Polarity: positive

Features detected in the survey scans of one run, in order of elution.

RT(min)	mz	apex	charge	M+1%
14.98	392.285	7.2e0	-	-
14.98	181.927	6.1e0	-	-
14.98	247.882	6.1e0	-	-
15.00	185.929	1.2e1	-	-
15.00	171.149	1.0e1	-	-
15.01	510.430	1.2e1	-	-
15.03	149.934	2.6e1	-	-
15.03	391.291	2.1e1	-	-
15.03	352.297	8.5e0	-	-
15.05	453.781	1.9e1	-	-
15.05	187.922	1.3e1	-	-
15.05	584.472	8.1e0	-	-
15.05	408.364	7.1e0	-	-
15.05	247.882	6.1e0	-	-
15.07	195.124	1.1e1	-	-
15.08	659.505	1.5e1	-	-
15.08	137.969	7.1e0	-	-
15.08	102.011	6.1e0	-	-
15.08	382.324	6.1e0	-	-
15.10	396.329	2.5e1	-	-
15.10	441.365	1.6e1	-	-
15.10	496.420	8.1e0	-	-
15.12	142.996	1.7e1	-	-
15.12	600.490	1.5e1	-	-
15.13	542.436	1.3e1	-	-
15.13	445.317	1.3e1	-	-
15.15	410.349	1.7e1	-	-
15.15	284.919	1.2e1	-	-
15.17	554.454	1.3e1	-	-
15.17	187.930	1.2e1	-	-
15.18	658.523	2.5e1	-	-
15.18	482.402	2.5e1	-	-
15.18	102.096	1.8e1	-	-
15.18	401.299	1.3e1	-	-
15.18	156.995	9.4e0	-	-
15.18	425.369	9.1e0	-	-
15.18	513.424	7.1e0	-	-
15.20	396.333	2.4e1	-	-
15.20	113.969	2.2e1	-	-
15.20	572.434	2.0e1	-	-
